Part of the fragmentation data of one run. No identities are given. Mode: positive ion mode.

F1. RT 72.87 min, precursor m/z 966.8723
big peaks, over 50% at m/z 109.100; 123.117; 363.203; 681.569; 881.762; 948.949.
mid-size peaks, 15 to 50% at m/z 161.210; 502.066; 705.976; 709.579.

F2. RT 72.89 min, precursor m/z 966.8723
big peaks, over 50% at m/z 949.913.
mid-size peaks, 15 to 50% at m/z 619.714; 620.717; 621.692.
small peaks, up to 15% at m/z 591.756; 611.629; 617.676; 639.667; 667.707; 693.700.

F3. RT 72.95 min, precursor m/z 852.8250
big peaks, over 50% at m/z 551.572; 579.598.
mid-size peaks, 15 to 50% at m/z 552.637; 553.651; 578.615; 793.696.
small peaks, up to 15% at m/z 577.610; 607.659; 834.904; 835.814.

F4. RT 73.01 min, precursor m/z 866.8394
big peaks, over 50% at m/z 184.073; 565.518; 593.553.
mid-size peaks, 15 to 50% at m/z 279.019; 290.879; 339.299; 470.159; 572.139; 770.522; 786.220.

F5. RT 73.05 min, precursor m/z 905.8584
big peaks, over 50% at m/z 604.669; 606.643.
mid-size peaks, 15 to 50% at m/z 578.621; 603.618; 605.674; 632.755; 888.996.
small peaks, up to 15% at m/z 577.657; 631.680; 887.960.

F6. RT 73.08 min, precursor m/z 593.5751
big peaks, over 50% at m/z 308.297; 309.310; 310.288.
mid-size peaks, 15 to 50% at m/z 155.098; 169.057; 197.068; 253.181; 290.314; 291.365; 307.372.

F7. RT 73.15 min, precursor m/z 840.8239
big peaks, over 50% at m/z 822.932.
mid-size peaks, 15 to 50% at m/z 566.611; 567.671; 823.923.
small peaks, up to 15% at m/z 552.616; 766.653; 781.008; 782.694; 804.836; 805.945.

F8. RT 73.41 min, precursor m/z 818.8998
big peaks, over 50% at m/z 818.903.
mid-size peaks, 15 to 50% at m/z 562.627; 800.893.
small peaks, up to 15% at m/z 296.331; 506.565; 534.596; 563.631; 590.658; 591.662; 801.897.

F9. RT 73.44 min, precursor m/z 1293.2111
big peaks, over 50% at m/z 1276.355.
mid-size peaks, 15 to 50% at m/z 1234.388; 1258.315; 1277.199.
small peaks, up to 15% at m/z 1041.346; 1078.204; 1206.208; 1218.503; 1252.388; 1275.379.

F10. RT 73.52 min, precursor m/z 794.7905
big peaks, over 50% at m/z 353.367; 381.395; 451.490; 479.533.
mid-size peaks, 15 to 50% at m/z 325.320; 409.436; 423.461; 437.466; 465.504; 507.560.

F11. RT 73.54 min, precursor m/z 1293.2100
big peaks, over 50% at m/z 1275.354.
mid-size peaks, 15 to 50% at m/z 1041.917; 1233.406; 1257.641; 1274.554; 1276.296.
small peaks, up to 15% at m/z 1205.386; 1229.528; 1231.357; 1234.160.

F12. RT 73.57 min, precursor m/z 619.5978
big peaks, over 50% at m/z 363.389.
mid-size peaks, 15 to 50% at m/z 345.389; 391.466.
small peaks, up to 15% at m/z 135.049; 205.111; 219.271; 247.218; 281.271; 335.389; 601.733.

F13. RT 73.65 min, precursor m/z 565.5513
big peaks, over 50% at m/z 281.289; 309.370; 547.551.
mid-size peaks, 15 to 50% at m/z 155.082; 169.135; 183.202; 253.180; 291.357; 297.288; 548.508.

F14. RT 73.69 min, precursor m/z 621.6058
big peaks, over 50% at m/z 363.345; 364.389; 392.390.
mid-size peaks, 15 to 50% at m/z 169.113; 337.378; 338.379; 346.349; 347.379; 365.361; 603.524.

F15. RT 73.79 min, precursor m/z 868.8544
big peaks, over 50% at m/z 184.073; 615.627.
mid-size peaks, 15 to 50% at m/z 109.101; 146.980; 391.461; 443.014; 534.517; 559.567; 757.111; 814.526.

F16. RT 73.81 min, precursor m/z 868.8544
big peaks, over 50% at m/z 616.799; 850.886; 851.820.
mid-size peaks, 15 to 50% at m/z 560.670; 595.689; 615.792; 783.752; 808.880; 810.901.
small peaks, up to 15% at m/z 809.840.

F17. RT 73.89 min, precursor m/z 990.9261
big peaks, over 50% at m/z 604.676; 690.818; 691.770.
mid-size peaks, 15 to 50% at m/z 603.650; 605.652; 689.816; 974.026.
small peaks, up to 15% at m/z 688.742; 693.781; 717.809.

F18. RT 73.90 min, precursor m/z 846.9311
big peaks, over 50% at m/z 846.934.
mid-size peaks, 15 to 50% at m/z 534.596; 590.659; 591.662; 828.926.
small peaks, up to 15% at m/z 296.331; 352.393; 535.600; 594.653; 829.929.

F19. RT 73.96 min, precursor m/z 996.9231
big peaks, over 50% at m/z 745.508; 911.867.
mid-size peaks, 15 to 50% at m/z 123.117; 131.106; 133.046; 294.183; 335.796; 415.118; 969.398.

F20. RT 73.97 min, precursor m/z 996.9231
big peaks, over 50% at m/z 979.958.
mid-size peaks, 15 to 50% at m/z 647.753; 649.747; 650.725; 651.759; 723.791; 911.972; 979.027.
small peaks, up to 15% at m/z 937.003; 938.996.

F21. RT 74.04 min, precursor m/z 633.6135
big peaks, over 50% at m/z 615.580.
mid-size peaks, 15 to 50% at m/z 265.227; 321.370; 377.431; 573.542; 616.543.
small peaks, up to 15% at m/z 359.379; 559.524; 575.559; 597.693.

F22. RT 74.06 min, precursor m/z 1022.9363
big peaks, over 50% at m/z 675.702; 1006.021.
mid-size peaks, 15 to 50% at m/z 1004.968.
small peaks, up to 15% at m/z 611.657; 639.600; 653.570; 721.637; 723.828; 738.685; 962.782.

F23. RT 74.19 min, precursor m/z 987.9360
big peaks, over 50% at m/z 688.787; 969.983; 971.060.
mid-size peaks, 15 to 50% at m/z 601.714; 603.625; 604.658; 687.719; 690.778; 912.196; 927.795.

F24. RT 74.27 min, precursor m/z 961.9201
big peaks, over 50% at m/z 662.818; 688.767; 944.971.
mid-size peaks, 15 to 50% at m/z 577.702; 578.580; 661.739; 674.780; 687.854; 927.024; 944.033.

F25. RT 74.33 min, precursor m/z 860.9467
big peaks, over 50% at m/z 184.073.
mid-size peaks, 15 to 50% at m/z 185.076; 860.953.
small peaks, up to 15% at m/z 97.100; 111.116; 125.000; 186.077; 370.366.

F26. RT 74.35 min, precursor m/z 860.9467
big peaks, over 50% at m/z 843.936.
mid-size peaks, 15 to 50% at m/z 843.016.
small peaks, up to 15% at m/z 183.145; 184.011; 197.038; 370.343; 563.614; 603.643; 604.556; 842.200.

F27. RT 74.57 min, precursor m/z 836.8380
big peaks, over 50% at m/z 184.073.
mid-size peaks, 15 to 50% at m/z 563.501.
small peaks, up to 15% at m/z 95.084; 150.848; 207.777; 469.778; 490.726; 537.481; 577.514; 647.103.

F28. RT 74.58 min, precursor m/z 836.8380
big peaks, over 50% at m/z 479.545; 507.684; 535.604; 537.619; 563.723; 565.651; 818.795; 819.837.
mid-size peaks, 15 to 50% at m/z 367.396; 551.640.

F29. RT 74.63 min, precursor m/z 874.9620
big peaks, over 50% at m/z 857.011; 857.973.
mid-size peaks, 15 to 50% at m/z 575.608; 601.642; 603.622.
small peaks, up to 15% at m/z 562.799; 577.583; 591.799; 618.872; 839.903.

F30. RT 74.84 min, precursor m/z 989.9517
big peaks, over 50% at m/z 690.767; 971.964.
mid-size peaks, 15 to 50% at m/z 578.615; 604.705; 688.759; 689.694; 972.918.
small peaks, up to 15% at m/z 603.541; 606.627; 929.799.

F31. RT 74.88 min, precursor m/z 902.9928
big peaks, over 50% at m/z 603.618; 885.088; 886.107.
small peaks, up to 15% at m/z 590.804; 591.763; 601.691; 646.854; 647.863; 666.930; 843.753.

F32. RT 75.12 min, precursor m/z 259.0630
big peaks, over 50% at m/z 241.132.
mid-size peaks, 15 to 50% at m/z 199.178; 217.127; 242.144.
small peaks, up to 15% at m/z 133.064; 147.071; 157.059; 175.102; 215.171; 216.143.

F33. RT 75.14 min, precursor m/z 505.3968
big peaks, over 50% at m/z 487.490.
mid-size peaks, 15 to 50% at m/z 445.344; 447.362; 488.424; 496.729.
small peaks, up to 15% at m/z 443.333; 469.493; 470.379; 486.872; 497.442.

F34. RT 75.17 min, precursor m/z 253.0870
big peaks, over 50% at m/z 192.975; 210.975; 235.084.
mid-size peaks, 15 to 50% at m/z 59.013; 194.940; 196.084; 236.223.
small peaks, up to 15% at m/z 168.910; 207.212; 217.157.

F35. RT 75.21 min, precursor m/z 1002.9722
big peaks, over 50% at m/z 1002.965.
mid-size peaks, 15 to 50% at m/z 984.863; 986.068.
small peaks, up to 15% at m/z 426.068; 647.730; 703.751; 729.855; 942.962; 968.038; 992.026.

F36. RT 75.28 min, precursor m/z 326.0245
big peaks, over 50% at m/z 266.989.
mid-size peaks, 15 to 50% at m/z 224.978; 266.005.
small peaks, up to 15% at m/z 222.993; 223.978; 233.164; 248.973; 265.004.

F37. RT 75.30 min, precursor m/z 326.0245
big peaks, over 50% at m/z 266.022; 308.264.
mid-size peaks, 15 to 50% at m/z 266.998; 307.283; 309.324.
small peaks, up to 15% at m/z 263.292; 265.260; 267.986; 280.310; 290.261.

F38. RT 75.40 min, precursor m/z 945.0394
big peaks, over 50% at m/z 928.074.
mid-size peaks, 15 to 50% at m/z 927.090; 945.053.
small peaks, up to 15% at m/z 211.209; 782.688; 884.846; 885.924; 886.960; 909.145; 926.155.

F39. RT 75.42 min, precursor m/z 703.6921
big peaks, over 50% at m/z 184.014; 364.263; 365.318; 685.609.
mid-size peaks, 15 to 50% at m/z 340.242; 391.402; 643.591; 644.613; 686.683.
small peaks, up to 15% at m/z 339.361.

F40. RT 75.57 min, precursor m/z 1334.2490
big peaks, over 50% at m/z 1316.363; 1317.405.
mid-size peaks, 15 to 50% at m/z 1232.515; 1274.309; 1276.240; 1298.242.
small peaks, up to 15% at m/z 629.612; 1246.677; 1301.580; 1315.479.

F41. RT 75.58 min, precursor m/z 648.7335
big peaks, over 50% at m/z 648.736.
small peaks, up to 15% at m/z 648.406; 648.453; 648.503; 648.541.

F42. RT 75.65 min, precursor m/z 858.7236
big peaks, over 50% at m/z 184.001.
mid-size peaks, 15 to 50% at m/z 840.856.
small peaks, up to 15% at m/z 594.648; 675.752; 798.900; 800.899; 815.696; 822.867; 841.698; 849.772.

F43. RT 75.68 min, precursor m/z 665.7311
big peaks, over 50% at m/z 665.734.
mid-size peaks, 15 to 50% at m/z 352.393.
small peaks, up to 15% at m/z 338.376; 353.396; 356.387; 357.392; 646.721; 647.724.

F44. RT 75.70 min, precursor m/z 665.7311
big peaks, over 50% at m/z 609.445; 647.773.
mid-size peaks, 15 to 50% at m/z 553.370; 608.498; 646.906; 648.656.
small peaks, up to 15% at m/z 352.423; 353.412; 552.300; 607.634.

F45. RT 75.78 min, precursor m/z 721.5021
big peaks, over 50% at m/z 184.073.
mid-size peaks, 15 to 50% at m/z 300.325; 310.345; 338.380; 340.391; 356.388.
small peaks, up to 15% at m/z 185.077; 272.295; 297.996; 398.945.

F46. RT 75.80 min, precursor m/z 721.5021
big peaks, over 50% at m/z 300.298; 703.702.
mid-size peaks, 15 to 50% at m/z 184.062; 272.271; 273.335; 340.360; 636.149; 661.519; 702.854; 704.674.

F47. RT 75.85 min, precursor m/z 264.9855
big peaks, over 50% at m/z 222.976; 264.986.
mid-size peaks, 15 to 50% at m/z 221.992; 223.978.
small peaks, up to 15% at m/z 97.101; 149.132; 224.978; 241.987; 247.242; 247.971.

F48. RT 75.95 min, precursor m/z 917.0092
big peaks, over 50% at m/z 898.937; 899.873.
mid-size peaks, 15 to 50% at m/z 831.651; 856.726; 857.667; 859.081.
small peaks, up to 15% at m/z 603.581; 617.621; 665.054; 880.983.

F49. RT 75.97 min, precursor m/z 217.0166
big peaks, over 50% at m/z 157.032.
mid-size peaks, 15 to 50% at m/z 173.078; 199.044.
small peaks, up to 15% at m/z 115.068; 155.094; 157.978; 175.073; 189.132; 198.198; 199.992.

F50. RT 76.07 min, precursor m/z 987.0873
big peaks, over 50% at m/z 968.954; 970.036.
mid-size peaks, 15 to 50% at m/z 687.762; 926.954.
small peaks, up to 15% at m/z 902.010; 926.157; 927.808; 929.024; 955.104; 978.267.

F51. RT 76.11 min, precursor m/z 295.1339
big peaks, over 50% at m/z 277.177.
mid-size peaks, 15 to 50% at m/z 235.081; 237.164.
small peaks, up to 15% at m/z 123.038; 137.085; 178.971; 249.086; 253.166; 259.200; 278.190.

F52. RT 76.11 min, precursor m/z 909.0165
big peaks, over 50% at m/z 184.073.
mid-size peaks, 15 to 50% at m/z 400.995.
small peaks, up to 15% at m/z 95.085; 125.000; 283.018; 316.905; 398.994; 674.947; 764.867; 856.735.

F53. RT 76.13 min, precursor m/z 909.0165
big peaks, over 50% at m/z 850.987; 909.028.
mid-size peaks, 15 to 50% at m/z 607.651; 625.536; 627.569; 849.733; 891.756.
small peaks, up to 15% at m/z 609.695; 824.513; 890.773.

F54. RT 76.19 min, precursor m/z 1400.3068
big peaks, over 50% at m/z 1383.344.
small peaks, up to 15% at m/z 818.979; 886.903; 954.933; 1091.019; 1233.392; 1342.435; 1381.520; 1382.385; 1384.198.

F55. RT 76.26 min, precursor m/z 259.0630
big peaks, over 50% at m/z 241.122; 242.132.
mid-size peaks, 15 to 50% at m/z 157.049; 199.142; 203.154.
small peaks, up to 15% at m/z 120.988; 185.160; 201.138; 223.139; 240.211.

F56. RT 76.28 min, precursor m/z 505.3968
big peaks, over 50% at m/z 487.512.
mid-size peaks, 15 to 50% at m/z 445.265; 447.422; 488.419; 497.119.
small peaks, up to 15% at m/z 420.391; 431.441; 446.417; 459.555; 463.377.

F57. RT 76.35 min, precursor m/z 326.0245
big peaks, over 50% at m/z 266.989.
mid-size peaks, 15 to 50% at m/z 224.978; 266.005.
small peaks, up to 15% at m/z 222.993; 223.978; 233.164; 248.972; 265.004.

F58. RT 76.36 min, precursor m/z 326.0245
big peaks, over 50% at m/z 266.017; 308.228.
mid-size peaks, 15 to 50% at m/z 267.101; 307.248; 309.164.
small peaks, up to 15% at m/z 180.969; 264.219; 265.255; 268.242; 284.196.

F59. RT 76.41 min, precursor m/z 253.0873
big peaks, over 50% at m/z 193.011; 211.018; 235.168.
mid-size peaks, 15 to 50% at m/z 195.048; 196.165; 236.241.
small peaks, up to 15% at m/z 168.985; 178.151; 207.119; 217.196.

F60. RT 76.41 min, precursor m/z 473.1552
big peaks, over 50% at m/z 195.036; 237.082; 417.218.
mid-size peaks, 15 to 50% at m/z 361.156.
small peaks, up to 15% at m/z 103.075; 116.968; 162.015; 170.806; 341.161; 402.927.

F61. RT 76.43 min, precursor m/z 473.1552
big peaks, over 50% at m/z 237.062; 417.257.
mid-size peaks, 15 to 50% at m/z 455.375.
small peaks, up to 15% at m/z 195.008; 388.218; 413.272; 415.302; 437.337; 454.383; 456.404.

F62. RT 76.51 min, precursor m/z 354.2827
big peaks, over 50% at m/z 103.000.
mid-size peaks, 15 to 50% at m/z 175.082; 336.255; 337.276.
small peaks, up to 15% at m/z 163.145; 267.242; 294.143; 295.137; 296.238; 318.352.

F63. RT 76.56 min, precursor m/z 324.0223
big peaks, over 50% at m/z 264.048; 265.008; 305.214; 306.223.
mid-size peaks, 15 to 50% at m/z 179.006; 235.228; 263.162; 266.103; 307.196.
small peaks, up to 15% at m/z 239.087.

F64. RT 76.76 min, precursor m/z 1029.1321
big peaks, over 50% at m/z 1011.102; 1012.136.
mid-size peaks, 15 to 50% at m/z 944.552; 968.942; 969.753; 994.288.
small peaks, up to 15% at m/z 597.406; 882.772; 971.760; 993.456.

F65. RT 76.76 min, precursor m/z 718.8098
big peaks, over 50% at m/z 718.813.
small peaks, up to 15% at m/z 184.073; 577.522.

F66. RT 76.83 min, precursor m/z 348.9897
big peaks, over 50% at m/z 109.101; 149.133; 182.841; 207.962; 264.779; 288.981; 289.046; 290.063; 330.204; 331.242.

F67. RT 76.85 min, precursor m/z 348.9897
big peaks, over 50% at m/z 331.272.
mid-size peaks, 15 to 50% at m/z 261.234; 289.204; 291.320; 330.344; 332.298.
small peaks, up to 15% at m/z 179.080; 303.207; 307.181; 313.228.

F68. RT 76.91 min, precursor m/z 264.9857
big peaks, over 50% at m/z 222.976; 264.986.
mid-size peaks, 15 to 50% at m/z 221.992; 223.977.
small peaks, up to 15% at m/z 95.085; 97.101; 135.117; 224.979; 247.241; 247.971.

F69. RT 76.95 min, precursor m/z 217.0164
big peaks, over 50% at m/z 157.020; 199.014.
mid-size peaks, 15 to 50% at m/z 155.043; 173.020.
small peaks, up to 15% at m/z 59.074; 111.057; 114.079; 129.052; 174.850; 175.931.

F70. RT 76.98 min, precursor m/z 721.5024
big peaks, over 50% at m/z 184.073.
mid-size peaks, 15 to 50% at m/z 520.579.
small peaks, up to 15% at m/z 185.077; 254.291; 282.315; 310.345; 406.431; 521.574; 548.610; 674.282.

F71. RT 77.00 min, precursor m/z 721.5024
big peaks, over 50% at m/z 661.537; 703.616.
mid-size peaks, 15 to 50% at m/z 356.433; 520.688; 647.366; 662.558; 663.561; 685.490; 704.480; 705.348.

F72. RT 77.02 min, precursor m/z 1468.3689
big peaks, over 50% at m/z 1450.299; 1451.501.
mid-size peaks, 15 to 50% at m/z 1424.352.
small peaks, up to 15% at m/z 469.755; 1090.432; 1150.705; 1159.200; 1300.389; 1420.636; 1432.541.

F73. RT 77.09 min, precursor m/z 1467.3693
big peaks, over 50% at m/z 1343.503; 1449.921; 1450.702.
mid-size peaks, 15 to 50% at m/z 578.473; 639.419; 878.795; 1041.941; 1293.460; 1423.493; 1452.993.

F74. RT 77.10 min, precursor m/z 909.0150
big peaks, over 50% at m/z 184.073.
mid-size peaks, 15 to 50% at m/z 400.997; 674.946; 850.960.
small peaks, up to 15% at m/z 283.017; 607.554; 627.535; 656.940; 764.849; 849.655.

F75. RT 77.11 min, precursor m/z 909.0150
big peaks, over 50% at m/z 851.063; 909.019.
mid-size peaks, 15 to 50% at m/z 627.737; 849.754; 891.796.
small peaks, up to 15% at m/z 607.743; 625.634; 649.680; 824.811; 890.773.

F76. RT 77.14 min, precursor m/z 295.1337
big peaks, over 50% at m/z 277.237.
mid-size peaks, 15 to 50% at m/z 235.269; 237.105; 259.310; 278.177.
small peaks, up to 15% at m/z 179.004; 221.173; 239.239; 249.197; 253.191.

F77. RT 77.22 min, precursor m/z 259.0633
big peaks, over 50% at m/z 199.131; 217.141; 240.282; 241.146.
mid-size peaks, 15 to 50% at m/z 156.992; 180.115; 200.854; 215.081; 242.176.
small peaks, up to 15% at m/z 213.187.

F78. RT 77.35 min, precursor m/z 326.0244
big peaks, over 50% at m/z 266.989.
mid-size peaks, 15 to 50% at m/z 224.978; 266.005.
small peaks, up to 15% at m/z 222.994; 223.977; 248.973; 265.004.

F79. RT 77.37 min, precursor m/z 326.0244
big peaks, over 50% at m/z 266.017; 308.242.
mid-size peaks, 15 to 50% at m/z 267.119; 307.286; 309.198.
small peaks, up to 15% at m/z 251.284; 264.297; 265.122; 268.205; 284.194.

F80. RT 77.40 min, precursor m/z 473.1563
big peaks, over 50% at m/z 195.035; 417.218.
mid-size peaks, 15 to 50% at m/z 116.968; 237.082; 361.155.
small peaks, up to 15% at m/z 103.074; 134.978; 296.941; 305.093; 325.164.

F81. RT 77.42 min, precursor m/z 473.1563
big peaks, over 50% at m/z 236.986; 417.200.
mid-size peaks, 15 to 50% at m/z 455.336.
small peaks, up to 15% at m/z 194.997; 387.948; 413.147; 415.167; 437.333; 454.300; 456.430.

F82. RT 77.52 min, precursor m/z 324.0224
big peaks, over 50% at m/z 264.051; 264.968; 305.206; 306.236.
mid-size peaks, 15 to 50% at m/z 179.105; 180.008; 263.285; 266.092; 307.301.
small peaks, up to 15% at m/z 236.253.

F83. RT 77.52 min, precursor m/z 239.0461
big peaks, over 50% at m/z 138.000; 179.026; 196.039; 197.040.
mid-size peaks, 15 to 50% at m/z 116.968; 117.971; 162.000; 180.994; 195.036.
small peaks, up to 15% at m/z 182.153.

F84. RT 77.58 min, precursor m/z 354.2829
big peaks, over 50% at m/z 102.979; 175.031.
mid-size peaks, 15 to 50% at m/z 336.274; 337.219.
small peaks, up to 15% at m/z 269.105; 294.115; 295.136; 296.162; 297.046; 319.384.

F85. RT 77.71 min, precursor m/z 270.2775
big peaks, over 50% at m/z 252.174; 253.153.
mid-size peaks, 15 to 50% at m/z 210.129; 227.959; 235.169.
small peaks, up to 15% at m/z 185.063; 187.914; 195.133; 211.171; 234.094.

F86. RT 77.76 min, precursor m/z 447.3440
big peaks, over 50% at m/z 141.020; 289.050.
mid-size peaks, 15 to 50% at m/z 85.040; 99.045; 307.136.
small peaks, up to 15% at m/z 148.933; 387.197; 389.221; 429.352; 430.343.

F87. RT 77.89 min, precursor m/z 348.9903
big peaks, over 50% at m/z 104.991; 123.081; 184.985; 288.983.
mid-size peaks, 15 to 50% at m/z 109.100; 138.993; 196.956; 204.228; 262.944; 306.250.

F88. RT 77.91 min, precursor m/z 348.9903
big peaks, over 50% at m/z 331.237.
mid-size peaks, 15 to 50% at m/z 267.030; 289.202; 291.149; 330.288.
small peaks, up to 15% at m/z 151.071; 179.095; 307.122; 313.263; 340.288.

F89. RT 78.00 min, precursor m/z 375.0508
big peaks, over 50% at m/z 275.972; 316.999.
mid-size peaks, 15 to 50% at m/z 230.899; 299.972.
small peaks, up to 15% at m/z 107.966; 231.903; 258.945; 276.955; 293.054; 318.010.

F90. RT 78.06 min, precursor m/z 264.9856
big peaks, over 50% at m/z 222.976; 264.986.
mid-size peaks, 15 to 50% at m/z 223.978.
small peaks, up to 15% at m/z 95.085; 97.101; 109.101; 149.132; 221.992; 247.241; 247.971.

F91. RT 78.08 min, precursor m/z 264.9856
big peaks, over 50% at m/z 247.246.
small peaks, up to 15% at m/z 95.076; 111.133; 123.061; 135.069; 149.103; 151.143; 163.146; 204.944; 246.302.

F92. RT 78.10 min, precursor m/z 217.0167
big peaks, over 50% at m/z 157.052.
mid-size peaks, 15 to 50% at m/z 155.124; 173.046; 199.076.
small peaks, up to 15% at m/z 135.028; 157.961; 161.077; 175.116; 175.917; 198.128.

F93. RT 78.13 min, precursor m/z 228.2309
big peaks, over 50% at m/z 128.001; 167.982; 210.079; 211.108.
mid-size peaks, 15 to 50% at m/z 170.057; 186.126; 187.023; 192.207.
small peaks, up to 15% at m/z 169.010; 193.160.

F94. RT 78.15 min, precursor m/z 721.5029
big peaks, over 50% at m/z 661.518; 703.715.
mid-size peaks, 15 to 50% at m/z 184.079; 594.643; 632.816; 636.330; 663.259; 679.560; 702.869; 704.701.

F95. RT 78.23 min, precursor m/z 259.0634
big peaks, over 50% at m/z 217.050; 241.094.
mid-size peaks, 15 to 50% at m/z 156.935; 198.100; 199.104; 201.042; 215.200; 216.126; 223.171; 242.099.

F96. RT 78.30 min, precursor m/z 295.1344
big peaks, over 50% at m/z 277.209.
mid-size peaks, 15 to 50% at m/z 179.000; 235.038; 237.036.
small peaks, up to 15% at m/z 207.132; 221.015; 249.222; 253.150; 259.078; 278.195.

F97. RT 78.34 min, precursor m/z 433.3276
big peaks, over 50% at m/z 98.984; 149.023.
mid-size peaks, 15 to 50% at m/z 104.992; 186.995; 208.953; 210.949.
small peaks, up to 15% at m/z 123.116; 138.000; 179.026; 238.999.

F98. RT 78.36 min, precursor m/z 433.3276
big peaks, over 50% at m/z 127.038; 141.083; 275.197; 289.143; 373.244; 415.353; 416.329.
mid-size peaks, 15 to 50% at m/z 85.038; 320.980; 375.295.

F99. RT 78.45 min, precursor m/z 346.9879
big peaks, over 50% at m/z 329.229.
mid-size peaks, 15 to 50% at m/z 264.973; 287.123; 289.189; 305.137; 330.214.
small peaks, up to 15% at m/z 262.036; 301.290; 303.171; 319.386.

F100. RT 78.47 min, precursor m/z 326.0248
big peaks, over 50% at m/z 224.978; 266.985.
mid-size peaks, 15 to 50% at m/z 223.994; 249.973; 267.008.
small peaks, up to 15% at m/z 98.984; 183.022; 233.035; 266.005; 267.992.

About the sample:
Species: Homo sapiens
MS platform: LTQ Orbitrap Velos
Time: 24 hours
Treatment: MERS-CoV delta16 mutant infection
Method: lipidomics, positive mode
Material: Calu-3 2B4 cells
Study: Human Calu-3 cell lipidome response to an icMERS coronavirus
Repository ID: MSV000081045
